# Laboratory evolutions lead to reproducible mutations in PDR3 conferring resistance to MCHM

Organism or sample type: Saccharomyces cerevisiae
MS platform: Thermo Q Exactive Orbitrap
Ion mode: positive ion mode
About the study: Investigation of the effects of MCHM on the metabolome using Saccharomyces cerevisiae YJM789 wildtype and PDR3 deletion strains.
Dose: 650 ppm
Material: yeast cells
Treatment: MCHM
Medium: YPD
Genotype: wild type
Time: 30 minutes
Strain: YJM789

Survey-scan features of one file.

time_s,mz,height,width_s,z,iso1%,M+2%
178,90.008,6.1e5,22,-,-,-
178,373.646,4.6e5,4,-,-,-
178,194.022,3.9e5,14,-,-,-
178,127.039,1.4e5,10,-,-,-
179,110.025,1.5e6,12,-,-,-
179,234.948,1.1e6,24,-,-,-
179,495.580,1.1e6,4,3,67,-
179,347.157,9.7e5,3,-,-,-
179,110.026,7.1e5,22,-,-,-
179,365.180,6.2e5,3,-,-,-
179,472.228,5.6e5,5,-,-,-
179,514.742,5.6e5,4,-,-,-
179,288.635,4.5e5,3,-,-,-
179,110.027,4.1e5,11,-,-,-
179,282.911,3.5e5,22,-,-,-
179,390.809,3.4e5,3,-,-,-
179,489.704,2.6e5,3,-,-,-
179,154.997,2.5e5,15,-,-,-
179,155.988,2.5e5,20,-,-,-
179,181.993,1.8e5,20,-,-,-
179,113.518,1.8e5,6,-,-,-
179,253.963,1.5e5,7,-,-,-
180,172.957,6.1e5,24,-,-,-
180,423.702,5.3e5,3,-,-,-
180,330.669,3.5e5,3,-,-,-
180,298.520,2.9e5,3,-,-,-
180,569.275,2.8e5,4,-,-,-
180,209.946,2.7e5,21,-,-,-
180,200.984,1.5e5,8,-,-,-
180,375.898,1.3e5,4,-,-,-
180,544.747,1.1e6,3,2,71,-
180,607.774,9.9e5,4,2,59,-
180,459.712,9.7e5,3,-,-,-
180,295.151,2.9e5,5,-,-,-
180,474.699,2.1e5,3,-,-,-
180,394.680,1.5e5,3,-,-,-
180,69.496,1.4e5,5,-,-,-
180,151.097,1.4e5,4,-,-,-
181,110.017,1.3e6,9,-,-,-
181,500.912,1.3e6,4,3,83,-
181,330.775,4.9e5,2,-,-,-
181,69.994,2.7e5,11,-,-,-
181,454.414,2.5e5,4,-,-,-
181,189.980,1.4e5,6,-,-,-
182,83.064,8.1e5,10,-,-,-
182,256.645,5.3e5,3,-,-,-
182,545.738,2.9e5,6,2,71,-
182,547.399,1.6e5,10,-,-,-
183,549.247,1.0e6,3,3,90,-
183,605.885,3.1e5,3,-,-,-
183,454.665,2.1e5,4,-,-,-
183,145.515,1.2e5,6,-,-,-
184,270.821,1.9e6,4,3,43,-
184,405.727,5.7e5,4,-,-,-
184,264.943,1.4e5,5,-,-,-
184,283.152,1.2e5,5,-,-,-
184,264.967,3.0e5,25,-,-,-
184,112.014,2.8e5,5,-,-,-
184,364.342,1.8e5,17,-,-,-
185,491.547,1.2e6,4,3,94,-
185,395.855,8.4e5,4,-,-,-
185,83.059,7.3e5,31,-,-,-
185,279.970,3.1e5,3,-,-,-
185,236.948,3.1e5,8,-,-,-
185,125.530,1.9e5,16,-,-,-
185,219.970,1.7e5,18,-,-,-
185,63.045,1.5e5,15,-,-,-
186,140.996,1.8e6,5,-,-,-
186,100.511,1.8e6,5,-,-,-
186,132.032,1.6e6,4,-,-,-
186,198.018,1.4e6,5,-,-,-
186,69.994,1.4e6,3,-,-,-
186,183.010,1.3e6,5,-,-,-
186,157.989,1.3e6,3,-,-,-
186,207.018,1.2e6,4,-,-,-
186,236.957,1.2e6,5,-,-,-
186,182.022,1.1e6,4,-,-,-
186,91.009,1.0e6,5,-,-,-
186,113.519,9.9e5,3,-,-,-
186,92.504,9.6e5,4,-,-,-
186,134.530,9.3e5,5,-,-,-
186,117.960,8.5e5,4,-,-,-
186,112.517,8.3e5,4,-,-,-
186,160.984,7.5e5,5,-,-,-
186,199.015,7.3e5,3,-,-,-
186,134.032,7.3e5,2,-,-,-
186,227.010,7.2e5,3,-,-,-
186,98.962,6.5e5,4,-,-,-
186,145.955,6.0e5,4,-,-,-
186,200.013,5.9e5,5,-,-,-
186,143.981,5.4e5,4,-,-,-
186,142.991,5.4e5,6,-,-,-
186,277.974,5.4e5,6,-,-,-
186,410.522,5.4e5,3,3,66,-
186,501.577,5.3e5,4,3,67,-
186,70.992,5.1e5,5,-,-,-
186,230.005,4.5e5,5,-,-,-
186,92.007,4.4e5,3,-,-,-
186,152.047,4.4e5,6,-,-,-
186,238.953,4.3e5,5,-,-,-
186,187.981,4.0e5,5,-,-,-
186,289.889,3.9e5,6,-,-,-
186,108.518,3.8e5,3,-,-,-
186,306.892,3.7e5,4,-,-,-
186,184.018,3.7e5,4,-,-,-
186,120.528,3.6e5,4,-,-,-
186,92.005,3.5e5,5,-,-,-
186,144.957,3.4e5,4,-,-,-
186,209.013,3.2e5,4,-,-,-
186,139.496,3.1e5,4,-,-,-
186,153.045,2.9e5,4,-,-,-
186,174.957,2.6e5,4,-,-,-
186,171.978,2.4e5,4,-,-,-
186,100.957,1.9e5,5,-,-,-
186,120.524,1.9e5,6,-,-,-
186,118.123,1.7e5,18,-,-,-
186,360.522,1.7e5,3,-,-,-
186,185.008,1.6e5,3,-,-,-
187,153.994,2.0e6,6,-,-,-
187,98.014,1.6e6,6,-,-,-
187,89.009,1.3e6,6,-,-,-
187,121.024,1.1e6,5,-,-,-
187,287.889,6.8e5,8,-,-,-
187,130.035,4.7e5,6,-,-,-
187,302.921,4.6e5,6,-,-,-
187,169.484,3.9e5,4,-,-,-
187,140.962,3.8e5,6,-,-,-
187,207.477,3.7e5,5,-,-,-
187,222.017,3.7e5,9,-,-,-
187,195.020,3.4e5,5,-,-,-
187,332.911,3.3e5,4,-,-,-
187,153.501,3.2e5,22,-,-,-
187,96.961,2.6e5,22,-,-,-
187,223.015,2.6e5,5,-,-,-
187,385.693,2.0e5,5,-,-,-
187,103.132,1.6e5,25,-,-,-
187,114.965,1.6e5,11,-,-,-
188,110.024,2.0e6,7,-,-,-
188,99.014,2.0e6,8,-,-,-
188,138.996,1.7e6,23,-,-,-
188,88.510,1.3e6,14,-,-,-
188,97.515,1.2e6,23,-,-,-
188,77.999,9.9e5,22,-,-,-
188,111.024,9.9e5,23,-,-,-
188,110.009,9.4e5,3,-,-,-
188,129.959,7.1e5,9,-,-,-
188,110.038,5.6e5,6,-,-,-
188,170.985,5.6e5,9,-,-,-
188,97.969,5.0e5,22,-,-,-
188,157.006,4.5e5,9,-,-,-
188,112.967,4.3e5,6,-,-,-
188,139.963,4.2e5,10,-,-,-
188,90.006,3.4e5,8,-,-,-
188,199.996,3.4e5,23,-,-,-
188,119.025,3.4e5,8,-,-,-
188,326.920,3.4e5,7,-,-,-
188,327.919,2.9e5,5,-,-,-
188,299.913,2.7e5,20,-,-,-
188,247.943,2.5e5,18,-,-,-
188,131.975,2.4e5,13,-,-,-
188,178.562,2.4e5,17,-,-,-
188,197.013,2.4e5,22,-,-,-
188,199.976,2.0e5,19,-,-,-
188,167.982,1.9e5,12,-,-,-
188,156.976,1.7e5,14,-,-,-
188,173.996,1.5e5,5,-,-,-
188,296.966,1.6e6,5,1,23,19
188,94.544,1.6e6,4,-,-,-
188,110.017,1.4e6,14,-,-,-
188,115.558,1.4e6,5,-,-,-
188,74.531,1.1e6,3,-,-,-
188,82.014,1.1e6,4,-,-,-
188,103.051,9.6e5,5,-,-,-
188,110.017,8.7e5,7,-,-,-
188,165.068,6.5e5,4,-,-,-
188,159.969,4.8e5,6,-,-,-
188,255.939,4.7e5,4,-,-,-
188,257.465,4.7e5,5,-,-,-
188,243.018,4.6e5,22,-,-,-
188,160.965,4.0e5,22,-,-,-
188,118.526,4.0e5,23,-,-,-
188,304.892,3.9e5,21,-,-,-
188,137.988,3.8e5,24,-,-,-
188,155.502,3.8e5,4,-,-,-
188,111.969,3.6e5,22,-,-,-
188,72.938,3.4e5,22,-,-,-
188,496.878,3.3e5,4,-,-,-
188,147.971,3.1e5,14,-,-,-
188,172.039,3.1e5,3,-,-,-
188,232.173,3.1e5,3,-,-,-
188,176.972,2.8e5,59,-,-,-
188,315.972,2.7e5,4,-,-,-
188,190.502,2.6e5,3,-,-,-
188,188.458,1.9e5,4,-,-,-
188,57.046,1.9e5,21,-,-,-
188,200.996,1.8e5,7,-,-,-
188,278.196,1.4e5,12,-,-,-
189,170.041,1.9e6,5,-,-,-
189,124.042,1.6e6,4,-,-,-
189,95.546,1.4e6,5,-,-,-
